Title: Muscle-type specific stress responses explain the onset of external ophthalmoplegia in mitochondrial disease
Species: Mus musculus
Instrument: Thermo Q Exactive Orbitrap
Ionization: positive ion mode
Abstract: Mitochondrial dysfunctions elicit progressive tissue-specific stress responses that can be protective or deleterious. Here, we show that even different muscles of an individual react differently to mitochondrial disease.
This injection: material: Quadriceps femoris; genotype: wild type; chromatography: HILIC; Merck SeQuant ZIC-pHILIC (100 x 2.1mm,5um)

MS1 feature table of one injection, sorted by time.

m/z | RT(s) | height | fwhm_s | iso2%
428.276 | 4 | 1.4e5 | 17 | -
167.154 | 5 | 6.3e5 | 24 | -
74.095 | 6 | 2.3e5 | 7 | -
82.053 | 9 | 1.3e6 | 5 | -
74.099 | 9 | 1.6e5 | 18 | -
82.053 | 17 | 1.7e6 | 8 | -
59.061 | 17 | 4.9e5 | 24 | -
106.972 | 24 | 7.3e5 | 26 | -
118.086 | 29 | 1.8e6 | 7 | -
106.972 | 30 | 7.6e5 | 6 | -
82.053 | 34 | 2.4e6 | 35 | -
59.061 | 34 | 5.3e5 | 10 | -
240.142 | 41 | 1.7e5 | 97 | -
228.232 | 41 | 1.3e5 | 42 | -
313.176 | 41 | 1.1e5 | 76 | -
106.972 | 43 | 1.7e6 | 27 | -
81.045 | 43 | 9.6e5 | 25 | -
113.107 | 43 | 7.2e5 | 56 | -
72.081 | 43 | 5.4e5 | 36 | -
104.008 | 43 | 3.2e5 | 70 | -
144.982 | 43 | 2.7e5 | 51 | -
60.045 | 43 | 2.4e5 | 78 | -
123.079 | 43 | 2.0e5 | 6 | -
128.948 | 43 | 1.4e5 | 8 | -
132.077 | 43 | 1.3e5 | 74 | -
61.040 | 44 | 6.4e5 | 43 | -
59.061 | 44 | 5.5e5 | 11 | -
128.949 | 49 | 1.4e5 | 13 | -
59.061 | 52 | 5.2e5 | 21 | -
128.949 | 52 | 2.0e5 | 18 | -
138.066 | 53 | 3.2e5 | 24 | -
82.053 | 56 | 1.7e6 | 14 | -
72.081 | 56 | 3.8e5 | 54 | -
106.972 | 67 | 1.1e6 | 10 | -
106.972 | 74 | 1.3e6 | 19 | -
100.076 | 74 | 5.8e5 | 52 | -
123.055 | 74 | 5.3e5 | 61 | -
139.123 | 74 | 3.9e5 | 11 | -
61.040 | 79 | 5.9e5 | 27 | -
59.061 | 79 | 5.5e5 | 14 | -
128.957 | 81 | 2.3e5 | 27 | -
331.209 | 83 | 1.4e5 | 67 | -
82.053 | 84 | 1.8e6 | 7 | -
128.959 | 85 | 1.8e5 | 50 | -
224.128 | 90 | 8.4e5 | 34 | -
252.928 | 90 | 7.2e5 | 49 | -
274.936 | 90 | 4.5e5 | 54 | -
222.113 | 90 | 4.3e5 | 50 | -
208.939 | 90 | 3.1e5 | 32 | -
241.155 | 90 | 3.0e5 | 79 | -
215.125 | 90 | 2.6e5 | 34 | -
261.121 | 90 | 2.3e5 | 37 | -
198.185 | 90 | 2.2e5 | 33 | -
193.134 | 90 | 2.0e5 | 30 | -
212.033 | 90 | 1.6e5 | 32 | -
252.025 | 90 | 1.1e5 | 26 | -
215.077 | 90 | 1.0e5 | 64 | -
172.170 | 90 | 9.9e4 | 61 | -
146.980 | 92 | 9.8e4 | 83 | -
61.040 | 93 | 5.8e5 | 18 | -
60.045 | 93 | 2.1e5 | 30 | -
296.918 | 95 | 1.2e6 | 52 | -
380.874 | 95 | 2.3e5 | 44 | -
548.865 | 95 | 1.3e5 | 60 | -
340.882 | 96 | 8.7e5 | 34 | -
318.900 | 96 | 8.0e5 | 52 | -
526.883 | 96 | 2.1e5 | 46 | -
358.893 | 96 | 1.6e5 | 29 | -
486.865 | 96 | 1.6e5 | 46 | -
424.864 | 96 | 1.2e5 | 33 | -
446.846 | 96 | 1.1e5 | 32 | -
212.936 | 97 | 7.5e5 | 55 | -
139.123 | 97 | 3.4e5 | 17 | -
402.882 | 97 | 2.9e5 | 48 | -
82.053 | 98 | 1.8e6 | 13 | -
59.061 | 98 | 5.3e5 | 12 | -
130.958 | 98 | 2.0e5 | 59 | -
56.050 | 98 | 2.0e5 | 117 | -
464.883 | 100 | 2.2e5 | 32 | -
358.918 | 100 | 1.8e5 | 48 | -
380.900 | 102 | 4.3e5 | 49 | -
130.159 | 103 | 9.8e5 | 84 | -
290.189 | 103 | 7.1e5 | 9 | -
147.998 | 103 | 2.6e5 | 31 | -
540.426 | 104 | 1.9e6 | 13 | -
568.458 | 104 | 8.1e5 | 12 | -
412.306 | 104 | 4.1e5 | 9 | -
263.935 | 104 | 4.0e5 | 11 | -
290.792 | 104 | 3.3e5 | 9 | -
427.265 | 104 | 3.0e5 | 11 | -
128.950 | 104 | 2.2e5 | 20 | -
332.185 | 104 | 2.0e5 | 14 | -
435.281 | 104 | 1.8e5 | 7 | -
462.540 | 104 | 1.5e5 | 8 | -
323.528 | 104 | 9.6e4 | 8 | -
363.238 | 105 | 1.2e6 | 9 | -
334.730 | 105 | 1.0e6 | 13 | -
666.368 | 105 | 6.1e5 | 9 | -
350.207 | 105 | 5.8e5 | 9 | -
347.427 | 105 | 5.4e5 | 11 | -
